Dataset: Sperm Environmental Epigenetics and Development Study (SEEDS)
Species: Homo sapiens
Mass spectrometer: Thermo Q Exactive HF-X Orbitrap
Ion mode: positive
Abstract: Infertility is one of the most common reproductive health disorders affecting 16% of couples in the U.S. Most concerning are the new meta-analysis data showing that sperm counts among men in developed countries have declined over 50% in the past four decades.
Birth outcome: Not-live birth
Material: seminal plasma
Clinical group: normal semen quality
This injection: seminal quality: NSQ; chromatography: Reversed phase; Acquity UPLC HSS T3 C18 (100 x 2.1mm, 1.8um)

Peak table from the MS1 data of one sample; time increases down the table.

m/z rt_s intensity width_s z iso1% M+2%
229.1134 260 2.7e7 4 - - -
609.8077 260 9.1e6 5 2 57 -
477.2418 260 7.0e6 5 - - -
320.2067 260 5.6e6 7 - - -
217.1047 260 5.3e6 5 - - -
194.1177 260 5.1e6 8 - - -
549.2568 260 2.7e6 4 - - -
286.4872 260 1.6e6 5 - - -
342.8611 260 1.0e6 7 - - -
642.3293 261 3.6e6 6 3 134 -
247.1288 262 7.8e6 6 - - -
481.9986 262 7.0e6 6 2 47 -
482.2493 262 5.8e6 6 - - -
84.3808 262 5.7e6 5 - - -
463.5723 262 3.7e6 4 - - -
84.3816 262 3.3e6 5 - - -
391.5472 262 3.2e6 7 3 58 -
84.4643 262 3.1e6 5 - - -
592.2643 262 1.8e6 8 - - -
84.4652 262 1.7e6 5 - - -
126.4455 262 1.3e6 5 - - -
148.0610 262 1.1e6 12 - - -
350.1784 264 7.0e6 7 3 55 -
516.7822 264 4.9e6 7 2 77 -
355.1666 264 3.7e6 7 - - -
386.2272 264 1.3e6 5 - - -
337.5450 264 1.1e6 5 - - -
116.9860 267 2.4e7 6 - - -
565.2642 267 4.9e6 4 - - -
565.0135 267 4.7e6 4 2 53 -
381.5437 267 1.4e6 5 - - -
565.7658 267 1.3e6 5 - - -
753.0160 267 1.3e6 6 3 113 -
104.1070 268 1.8e7 108 - - -
160.0758 268 8.0e6 4 - - -
91.0543 268 4.4e6 5 - - -
385.2557 269 1.5e6 12 - - -
116.0707 272 2.0e7 4 - - -
531.2901 272 1.6e7 8 - - -
458.5212 272 1.3e7 5 3 68 -
74.2542 272 6.9e6 7 - - -
679.2962 272 6.8e6 4 2 54 -
482.4955 272 6.4e6 7 - - -
482.2447 272 5.7e6 7 2 46 -
74.3100 272 4.4e6 7 - - -
464.1795 272 4.0e6 7 3 44 -
642.6574 272 3.2e6 8 3 88 -
463.5092 272 3.0e6 4 - - -
687.2785 272 2.6e6 7 2 56 -
74.2549 272 2.6e6 7 - - -
167.0735 272 1.9e6 7 - - -
695.2637 272 1.7e6 7 - - -
694.7604 272 1.2e6 7 - - -
141.1023 273 2.9e6 7 - - -
169.0972 273 1.1e6 9 - - -
164.9845 275 2.8e7 21 - - -
134.9965 275 1.1e7 17 - - -
157.0836 275 9.1e6 7 - - -
715.8605 275 2.9e6 6 - - -
415.1821 276 2.6e7 4 - - -
343.1609 276 1.9e7 4 - - -
120.0656 276 2.0e6 92 - - -
201.1233 277 2.7e7 4 - - -
243.5676 277 2.2e7 5 - - -
124.0394 277 1.7e7 4 - - -
669.3079 277 1.7e7 5 - - -
457.3019 277 7.4e6 12 - - -
70.0652 277 2.0e6 7 - - -
96.0444 277 1.5e6 5 - - -
481.9864 279 1.6e6 5 - - -
129.0547 279 8.7e5 53 - - -
229.1318 280 3.4e6 10 - - -
229.1632 280 3.0e6 12 - - -
228.9375 280 2.5e6 11 - - -
229.1653 280 2.1e6 12 - - -
523.2480 280 1.9e6 14 - - -
229.0905 280 1.8e6 12 - - -
229.3705 280 1.5e6 13 - - -
482.2378 280 9.0e5 11 - - -
230.1521 281 9.5e6 14 1 12 11
552.7502 281 5.2e6 5 - - -
123.0441 281 4.8e6 5 - - -
552.4996 281 4.3e6 5 - - -
165.0547 281 4.0e6 4 - - -
237.0792 281 3.7e6 442 1 10 14
229.1339 281 3.2e6 8 - - -
427.5579 281 2.8e6 4 - - -
137.0598 281 2.5e6 5 - - -
229.1439 281 2.2e6 15 - - -
153.0522 281 2.1e6 5 - - -
229.1409 281 2.0e6 10 - - -
113.0597 281 2.0e6 5 - - -
229.1708 281 1.8e6 7 - - -
229.1784 281 1.7e6 8 - - -
95.0492 281 1.7e6 5 - - -
229.1736 281 1.7e6 8 - - -
229.1365 281 1.2e6 8 - - -
115.0754 281 1.1e6 7 - - -
212.1283 281 9.8e5 11 - - -
121.0649 281 7.6e5 59 - - -
116.9859 283 2.7e7 18 - - -
149.0122 283 2.1e7 12 - - -
229.1613 283 9.0e6 14 1 11 89
479.2839 283 8.2e6 10 1 20 -
102.9703 283 4.6e6 46 - - -
273.1183 283 3.5e6 11 - - -
731.6585 283 2.4e6 7 3 129 -
229.1671 283 2.1e6 13 - - -
229.1759 283 2.0e6 14 - - -
501.2659 283 1.9e6 14 - - -
229.2192 283 1.4e6 7 - - -
158.0812 283 1.1e6 4 - - -
229.1458 284 4.7e6 14 - - -
116.0723 284 1.5e6 15 - - -
167.0316 284 1.2e6 10 - - -
556.0439 285 3.3e6 8 - - -
623.3157 285 8.7e5 7 - - -
552.7501 287 1.1e7 6 - - -
553.0009 287 6.9e6 5 - - -
147.1128 287 3.6e6 6 - - -
553.2515 287 3.4e6 5 - - -
736.9990 287 2.0e6 5 - - -
146.0601 287 1.2e6 7 - - -
144.0808 287 1.2e6 8 - - -
553.5023 287 9.4e5 8 - - -
188.0706 288 1.6e7 4 - - -
588.3133 288 1.3e7 4 - - -
244.1543 288 2.1e6 4 - - -
623.1154 288 1.8e6 7 - - -
622.7147 288 1.3e6 13 - - -
269.2221 290 1.6e6 17 2 36 -
181.0287 290 8.3e5 89 - - -
473.7275 291 1.1e7 4 - - -
497.2565 291 6.5e6 4 2 58 -
497.5072 291 5.3e6 4 - - -
662.6729 291 1.7e6 4 3 82 -
612.3068 293 2.1e7 4 - - -
612.0561 293 1.6e7 4 2 83 -
489.8461 293 8.5e6 4 - - -
612.8083 293 6.3e6 4 - - -
186.1238 293 4.6e6 6 - - -
458.4868 293 1.4e6 7 - - -
268.2143 293 1.2e6 21 - - -
288.1803 294 4.7e6 8 - - -
203.0537 294 2.7e6 11 - - -
209.0784 295 1.3e6 8 - - -
517.4967 297 2.5e7 6 - - -
517.2462 297 2.4e7 6 2 64 -
642.5316 297 2.1e7 4 - - -
642.7322 297 1.9e7 4 - - -
642.9327 297 1.2e7 4 - - -
642.3312 297 1.2e7 4 - - -
268.1517 297 8.2e6 6 - - -
187.0965 297 7.5e6 6 - - -
85.0284 297 7.4e6 4 - - -
517.9977 297 7.0e6 7 - - -
535.4439 297 5.6e6 4 3 155 -
802.9132 297 5.4e6 4 - - -
535.9452 297 5.0e6 4 - - -
689.3261 297 5.0e6 6 3 98 -
643.1335 297 4.7e6 4 - - -
802.6624 297 3.0e6 4 2 156 -
144.1020 297 2.0e6 13 - - -
247.1672 297 1.6e6 9 - - -
181.0835 297 8.8e5 37 - - -
149.0122 298 2.4e7 16 - - -
136.0758 298 6.3e6 6 - - -
182.0807 298 2.9e6 6 - - -
91.0543 298 1.5e6 6 - - -
157.0836 300 1.6e7 6 - - -
134.9965 301 1.2e7 19 - - -
828.3999 301 3.7e6 4 - - -
828.6003 301 3.5e6 6 - - -
690.5009 301 3.1e6 6 - - -
828.8010 301 2.8e6 4 - - -
120.9809 301 2.2e6 41 - - -
137.0579 301 1.7e6 9 - - -
690.3314 301 1.7e6 9 3 186 -
829.0012 301 1.6e6 6 - - -
458.4817 303 2.7e6 6 - - -
610.6393 303 1.2e6 6 - - -
471.7485 304 1.1e7 6 - - -
471.9992 304 1.0e7 6 - - -
584.7047 304 1.4e6 4 - - -
340.8303 305 1.1e6 9 - - -
768.1792 307 1.7e6 6 - - -
767.9783 307 8.7e5 6 - - -
118.1227 308 1.8e7 166 - - -
173.0288 308 1.5e7 118 - - -
139.0730 308 1.2e7 22 - - -
196.0029 308 1.0e7 105 - - -
114.0914 308 7.2e6 6 - - -
140.0683 308 4.3e6 10 - - -
136.0734 308 2.7e6 8 - - -
161.0121 308 2.1e6 39 - - -
768.3797 308 1.4e6 6 - - -
640.4843 308 1.4e6 8 - - -
535.6082 310 1.8e7 12 3 155 -
803.1594 310 1.5e7 10 1 11 -
643.3302 310 1.4e7 8 - - -
